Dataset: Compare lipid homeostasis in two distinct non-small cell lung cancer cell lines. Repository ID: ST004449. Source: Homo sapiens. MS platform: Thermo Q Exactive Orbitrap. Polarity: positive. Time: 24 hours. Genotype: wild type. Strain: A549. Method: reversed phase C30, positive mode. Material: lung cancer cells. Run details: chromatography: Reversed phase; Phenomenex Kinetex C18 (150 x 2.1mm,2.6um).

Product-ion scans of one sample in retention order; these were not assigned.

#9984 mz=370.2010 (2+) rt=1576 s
81.070   5% | 83.085   4% | 84.081   9% | 95.085   6% | 109.101   7% | 135.117   5% | 147.117   8% | 148.120   6% | 161.133   6% | 162.136   4% | 198.186   4% | 325.329   8% | 328.153   9% | 370.201   100%

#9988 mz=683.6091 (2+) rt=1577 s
100.112   57% | 101.115   17% | 105.070   34% | 117.070   17% | 131.086   22% | 355.298   14% | 365.360   16% | 366.365   16% | 381.384   41% | 382.387   86% | 383.390   54% | 384.325   100% | 401.353   35% | 647.635   93%

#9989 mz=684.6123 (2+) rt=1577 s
100.112   30% | 105.070   61% | 117.070   24% | 131.086   35% | 356.303   19% | 382.386   36% | 383.391   34% | 384.326   70% | 384.395   17% | 385.329   100% | 386.340   16% | 401.354   23% | 402.355   35% | 648.637   40%

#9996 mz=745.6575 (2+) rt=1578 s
60.081   9% | 105.070   42% | 117.070   11% | 131.086   15% | 355.299   12% | 384.326   100% | 385.328   31% | 386.340   35% | 387.344   41% | 401.353   63% | 402.357   14% | 403.367   10% | 404.371   9% | 665.597   20%

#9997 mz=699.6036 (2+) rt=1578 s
105.070   84% | 117.070   20% | 122.096   18% | 131.086   23% | 145.101   12% | 355.297   18% | 382.311   28% | 384.326   100% | 399.337   33% | 400.316   11% | 400.363   23% | 401.351   39% | 417.346   18% | 663.581   11%

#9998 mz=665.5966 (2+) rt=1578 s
83.085   5% | 100.112   100% | 117.139   20% | 364.356   25% | 366.373   22% | 381.383   95% | 383.399   95% | 647.644   65%

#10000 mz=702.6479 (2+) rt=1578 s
105.070   36% | 106.073   6% | 117.070   19% | 131.085   24% | 132.089   7% | 145.101   11% | 355.299   13% | 356.302   14% | 358.310   14% | 384.326   79% | 385.329   100% | 401.352   36% | 402.355   47% | 666.600   13%

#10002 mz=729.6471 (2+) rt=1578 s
105.070   55% | 117.070   24% | 131.085   30% | 145.101   12% | 355.301   18% | 383.329   13% | 384.326   100% | 385.327   19% | 386.340   43% | 401.352   44% | 402.355   9% | 403.368   9% | 412.356   65% | 429.385   28%

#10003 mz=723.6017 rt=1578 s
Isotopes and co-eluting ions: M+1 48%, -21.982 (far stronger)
59.049   3% | 59.060   4% | 89.016   2% | 100.010   1% | 110.108   2% | 139.859   2% | 224.157   2% | 354.770   2% | 355.875   2% | 723.600   100%

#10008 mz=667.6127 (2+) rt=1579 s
100.112   59% | 101.115   14% | 105.070   86% | 117.070   14% | 117.138   9% | 131.085   20% | 381.383   16% | 382.386   30% | 383.394   23% | 384.326   42% | 384.401   29% | 385.404   20% | 386.341   100% | 649.650   45%

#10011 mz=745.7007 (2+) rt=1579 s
60.081   12% | 105.070   42% | 117.070   15% | 131.086   15% | 355.298   13% | 384.325   100% | 385.328   32% | 386.341   31% | 387.344   39% | 401.353   55% | 402.354   11% | 403.367   9% | 404.370   8% | 665.597   19%

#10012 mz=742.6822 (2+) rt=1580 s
58.065   91% | 74.096   15% | 102.570   8% | 105.070   41% | 117.070   11% | 131.085   12% | 272.077   7% | 384.324   63% | 386.341   100% | 401.351   30% | 403.367   24% | 414.373   11% | 434.554   7% | 452.699   9%

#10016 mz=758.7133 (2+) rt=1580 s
58.065   8% | 74.096   100% | 105.070   29% | 117.070   6% | 122.097   4% | 131.085   10% | 355.299   8% | 384.326   54% | 386.340   17% | 401.352   27% | 403.363   6% | 414.373   51% | 431.399   11% | 695.644   4%

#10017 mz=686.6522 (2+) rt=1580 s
105.070   90% | 106.073   15% | 117.070   14% | 122.096   10% | 131.085   17% | 356.302   9% | 384.326   33% | 385.329   50% | 386.341   81% | 387.345   100% | 401.353   11% | 402.356   15% | 403.368   10% | 404.371   15%

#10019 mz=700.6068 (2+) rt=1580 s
105.070   100% | 106.073   15% | 117.070   18% | 122.096   23% | 131.085   25% | 143.016   25% | 382.311   19% | 383.313   21% | 384.325   66% | 385.329   65% | 386.340   57% | 400.358   15% | 401.359   41% | 402.355   21%

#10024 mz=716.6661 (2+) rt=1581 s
105.070   61% | 117.070   9% | 122.096   11% | 131.085   13% | 145.101   6% | 355.299   9% | 358.309   22% | 384.325   65% | 386.341   100% | 387.344   7% | 388.347   7% | 401.352   30% | 403.367   21% | 667.611   8%

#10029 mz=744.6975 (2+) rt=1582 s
59.061   10% | 60.056   7% | 60.081   15% | 105.070   43% | 117.070   9% | 122.096   9% | 131.085   11% | 355.299   9% | 384.325   77% | 386.341   100% | 399.335   6% | 401.353   35% | 403.368   24% | 667.610   9%

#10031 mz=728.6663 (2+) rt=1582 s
91.991   4% | 100.112   5% | 105.070   33% | 117.070   10% | 122.096   5% | 131.085   16% | 145.101   10% | 355.298   10% | 384.325   100% | 386.341   28% | 401.352   39% | 647.638   7% | 665.595   7% | 696.655   4%

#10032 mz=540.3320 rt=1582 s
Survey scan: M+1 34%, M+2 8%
63.957   75% | 110.997   79% | 133.065   85% | 204.080   83% | 340.843   91% | 484.756   100% | 519.450   95%

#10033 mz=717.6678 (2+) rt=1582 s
105.070   100% | 117.070   18% | 122.096   15% | 131.085   21% | 372.326   24% | 382.310   22% | 384.326   87% | 385.329   21% | 386.342   23% | 387.344   30% | 399.338   16% | 400.320   16% | 401.353   36% | 417.347   28%

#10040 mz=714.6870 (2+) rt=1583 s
105.070   64% | 106.073   6% | 117.070   5% | 122.096   8% | 131.086   6% | 384.325   13% | 385.329   11% | 386.341   100% | 387.344   5% | 401.352   7% | 402.357   4% | 403.369   16% | 414.372   20% | 415.376   29%

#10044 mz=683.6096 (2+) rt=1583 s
100.112   53% | 101.115   13% | 105.070   30% | 117.070   15% | 131.085   23% | 355.298   14% | 365.360   15% | 366.364   11% | 381.383   33% | 382.386   69% | 383.390   49% | 384.326   100% | 401.352   29% | 647.635   71%

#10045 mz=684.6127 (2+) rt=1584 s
100.112   38% | 105.070   54% | 117.070   25% | 131.085   30% | 145.101   15% | 382.387   42% | 383.390   39% | 384.326   81% | 384.393   16% | 385.329   100% | 386.340   14% | 401.352   28% | 402.355   29% | 648.640   40%

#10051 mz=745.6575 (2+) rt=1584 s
60.081   12% | 105.070   34% | 117.070   11% | 122.096   8% | 131.085   15% | 355.300   15% | 384.325   100% | 385.329   26% | 386.342   30% | 387.345   36% | 401.352   54% | 402.355   14% | 404.371   10% | 665.597   18%

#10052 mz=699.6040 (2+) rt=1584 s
105.000   10% | 105.070   72% | 117.070   11% | 122.097   15% | 131.086   17% | 145.101   11% | 355.297   11% | 382.310   31% | 384.325   100% | 399.337   34% | 400.361   26% | 401.352   34% | 417.344   22% | 663.581   12%

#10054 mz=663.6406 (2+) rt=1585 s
57.070   11% | 100.112   35% | 117.138   11% | 364.357   22% | 381.383   70% | 383.141   21% | 439.204   51% | 495.266   100% | 551.327   34% | 607.393   9% | 645.628   26%

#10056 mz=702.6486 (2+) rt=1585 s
105.070   36% | 117.070   21% | 122.096   7% | 131.085   24% | 132.089   7% | 145.101   9% | 355.297   10% | 356.302   12% | 358.310   10% | 384.325   80% | 385.329   100% | 401.352   34% | 402.355   46% | 666.601   13%

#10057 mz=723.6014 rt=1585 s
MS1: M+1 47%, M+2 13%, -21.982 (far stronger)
50.963   1% | 50.973   1% | 59.049   2% | 59.060   3% | 91.991   3% | 121.037   2% | 145.056   2% | 174.786   2% | 418.216   2% | 723.600   100%

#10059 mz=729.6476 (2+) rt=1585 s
105.070   66% | 117.070   21% | 131.085   36% | 145.101   9% | 355.298   14% | 383.331   12% | 384.326   100% | 385.327   21% | 386.342   33% | 401.353   47% | 402.356   11% | 403.367   11% | 412.357   65% | 429.384   32%

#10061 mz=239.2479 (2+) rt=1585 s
58.119   1% | 87.299   1% | 89.060   3% | 113.272   1% | 116.968   4% | 117.971   2% | 125.670   1% | 130.159   1% | 133.086   1% | 157.170   11% | 196.040   1% | 197.041   2% | 239.248   100% | 258.866   1%

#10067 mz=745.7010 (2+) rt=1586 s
60.081   11% | 105.070   35% | 117.070   10% | 122.096   7% | 131.086   17% | 355.299   10% | 384.326   100% | 385.329   30% | 386.341   36% | 387.344   31% | 401.352   64% | 402.357   12% | 404.371   8% | 665.597   20%

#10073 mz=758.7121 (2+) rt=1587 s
58.065   10% | 74.096   100% | 105.070   32% | 117.070   5% | 122.096   6% | 131.085   9% | 215.180   5% | 355.300   8% | 384.326   55% | 386.340   13% | 401.352   26% | 414.319   7% | 414.372   58% | 431.397   13%

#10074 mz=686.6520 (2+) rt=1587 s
105.070   84% | 106.073   18% | 117.070   13% | 122.096   9% | 131.086   16% | 356.301   8% | 384.325   35% | 385.329   55% | 386.341   85% | 387.344   100% | 401.352   9% | 402.354   13% | 403.368   14% | 404.371   17%

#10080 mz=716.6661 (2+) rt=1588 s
105.070   60% | 117.070   7% | 122.096   8% | 131.085   11% | 355.298   5% | 358.309   19% | 372.324   5% | 375.336   6% | 384.325   68% | 386.341   100% | 387.345   9% | 401.352   28% | 403.367   20% | 667.607   8%

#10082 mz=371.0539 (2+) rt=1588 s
71.086   5% | 101.060   11% | 111.044   11% | 116.968   48% | 129.054   17% | 147.065   11% | 195.036   100% | 268.949   9% | 310.996   4%

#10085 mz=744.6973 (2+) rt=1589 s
59.061   13% | 60.056   7% | 60.081   14% | 105.070   44% | 117.070   10% | 122.096   7% | 131.085   12% | 355.299   9% | 382.309   7% | 384.325   69% | 386.341   100% | 401.352   42% | 403.368   23% | 667.609   10%

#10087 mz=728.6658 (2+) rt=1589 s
103.068   5% | 105.070   35% | 117.070   17% | 122.096   5% | 131.085   15% | 145.101   5% | 355.298   14% | 367.297   8% | 382.386   7% | 384.325   100% | 386.341   28% | 401.352   41% | 647.638   7% | 665.592   6%

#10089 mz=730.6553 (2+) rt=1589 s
105.070   41% | 117.070   8% | 122.096   6% | 131.085   10% | 355.299   8% | 384.325   56% | 386.341   100% | 401.352   28% | 403.367   24% | 667.611   8%

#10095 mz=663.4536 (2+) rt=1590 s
57.070   8% | 100.112   37% | 117.138   6% | 327.077   5% | 364.354   15% | 381.383   56% | 383.141   16% | 439.203   58% | 495.266   100% | 551.327   36% | 607.389   10% | 645.629   24%

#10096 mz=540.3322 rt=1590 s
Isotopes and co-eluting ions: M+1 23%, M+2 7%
133.065   71% | 226.066   79% | 312.679   88% | 482.896   100%

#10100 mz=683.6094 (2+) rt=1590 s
100.112   54% | 101.115   14% | 105.070   32% | 117.070   21% | 117.139   12% | 131.085   29% | 355.299   14% | 365.361   18% | 381.383   33% | 382.387   74% | 383.389   48% | 384.325   100% | 401.352   34% | 647.635   75%

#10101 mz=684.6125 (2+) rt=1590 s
100.112   36% | 105.070   54% | 117.070   28% | 131.085   34% | 356.302   14% | 381.383   14% | 382.387   29% | 383.389   30% | 384.325   76% | 385.329   100% | 386.340   19% | 401.354   21% | 402.354   25% | 648.637   42%

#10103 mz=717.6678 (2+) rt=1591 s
105.070   97% | 117.070   16% | 122.096   15% | 131.085   24% | 355.298   14% | 372.325   29% | 382.311   20% | 384.325   100% | 385.328   20% | 386.341   30% | 387.344   40% | 399.337   20% | 401.352   34% | 417.347   31%

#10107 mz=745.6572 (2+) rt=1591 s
60.081   13% | 105.070   47% | 117.070   9% | 122.096   9% | 131.085   17% | 355.299   16% | 384.325   100% | 385.329   37% | 386.341   32% | 387.345   47% | 401.352   71% | 402.357   16% | 404.371   11% | 665.598   18%

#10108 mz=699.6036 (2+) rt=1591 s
105.070   76% | 117.070   21% | 122.096   14% | 131.086   23% | 145.101   10% | 355.299   11% | 382.310   43% | 384.325   100% | 399.337   28% | 400.316   12% | 400.364   24% | 401.351   35% | 417.347   14% | 663.582   9%

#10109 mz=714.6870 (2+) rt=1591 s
58.065   5% | 105.070   65% | 106.073   4% | 122.096   6% | 131.085   5% | 384.326   15% | 385.329   11% | 386.341   100% | 401.352   7% | 402.355   5% | 403.368   16% | 414.373   22% | 415.376   25% | 432.402   4%

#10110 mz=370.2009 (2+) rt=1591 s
70.065   3% | 84.081   8% | 86.060   4% | 107.049   2% | 121.064   2% | 133.065   3% | 147.117   2% | 198.185   4% | 199.188   4% | 324.326   2% | 325.329   9% | 328.155   9% | 352.188   3% | 370.201   100%

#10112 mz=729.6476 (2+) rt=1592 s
105.070   55% | 117.070   24% | 131.085   31% | 145.100   13% | 355.299   17% | 384.325   100% | 385.328   20% | 386.341   47% | 387.344   8% | 401.352   43% | 402.353   8% | 412.356   66% | 429.384   26% | 693.621   8%

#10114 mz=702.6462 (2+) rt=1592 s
105.070   34% | 106.073   6% | 117.070   18% | 131.085   24% | 132.088   7% | 145.101   7% | 355.299   13% | 356.303   15% | 358.309   7% | 384.326   77% | 385.329   100% | 401.352   28% | 402.355   45% | 666.599   10%

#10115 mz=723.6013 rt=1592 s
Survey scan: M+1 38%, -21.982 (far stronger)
52.939   1% | 59.049   4% | 59.061   2% | 110.098   2% | 144.145   2% | 191.814   2% | 272.252   2% | 375.878   2% | 412.435   2% | 459.551   2% | 495.265   3% | 551.329   2% | 723.600   100%

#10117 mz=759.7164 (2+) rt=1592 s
58.065   6% | 59.061   100% | 74.096   73% | 75.100   7% | 105.070   20% | 131.086   11% | 343.945   6% | 384.325   25% | 385.327   29% | 386.341   7% | 401.351   12% | 414.373   14% | 415.373   27% | 523.320   6%

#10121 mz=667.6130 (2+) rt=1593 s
100.112   52% | 101.115   16% | 105.070   89% | 117.070   17% | 117.138   12% | 131.085   14% | 381.384   14% | 382.386   28% | 383.392   32% | 384.326   44% | 384.401   31% | 385.406   22% | 386.341   100% | 649.651   37%

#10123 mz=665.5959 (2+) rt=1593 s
83.086   5% | 100.112   96% | 117.138   25% | 364.357   22% | 366.372   26% | 381.383   100% | 383.399   100% | 384.325   5% | 647.644   69%

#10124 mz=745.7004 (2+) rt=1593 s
60.081   10% | 105.070   41% | 117.070   10% | 122.096   10% | 131.085   18% | 355.300   10% | 384.325   100% | 385.329   26% | 386.341   37% | 387.344   48% | 401.353   66% | 402.354   10% | 404.370   10% | 665.594   16%

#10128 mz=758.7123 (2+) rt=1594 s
58.065   10% | 74.096   100% | 91.992   4% | 105.070   27% | 117.070   7% | 122.097   7% | 131.085   8% | 355.296   5% | 384.325   57% | 386.341   13% | 401.352   26% | 403.365   6% | 414.372   53% | 431.399   12%

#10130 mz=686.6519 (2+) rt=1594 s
105.070   86% | 106.073   17% | 117.070   11% | 122.096   10% | 131.085   15% | 145.101   6% | 384.325   37% | 385.329   50% | 386.341   91% | 387.344   100% | 401.352   11% | 402.355   16% | 403.368   14% | 404.371   15%

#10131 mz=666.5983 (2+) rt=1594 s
100.112   100% | 101.115   15% | 117.138   23% | 364.356   12% | 365.360   16% | 366.373   12% | 367.376   15% | 381.383   46% | 382.386   65% | 383.399   51% | 384.402   67% | 648.647   73%

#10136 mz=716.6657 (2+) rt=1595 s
105.070   60% | 117.070   9% | 122.097   7% | 131.086   9% | 355.299   12% | 358.311   21% | 372.326   7% | 375.337   7% | 384.325   72% | 386.341   100% | 387.344   9% | 401.352   32% | 403.368   23% | 667.610   10%

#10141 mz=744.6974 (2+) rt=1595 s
59.061   7% | 60.056   8% | 60.081   16% | 105.070   48% | 117.070   8% | 122.096   8% | 131.085   10% | 145.101   6% | 355.298   9% | 384.326   69% | 386.341   100% | 401.352   36% | 403.368   22% | 667.612   7%

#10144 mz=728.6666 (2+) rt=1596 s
100.112   4% | 105.070   34% | 117.069   9% | 122.096   4% | 131.086   12% | 176.244   5% | 312.905   4% | 355.300   11% | 382.387   7% | 384.326   100% | 386.339   25% | 399.336   6% | 401.352   31% | 665.594   8%
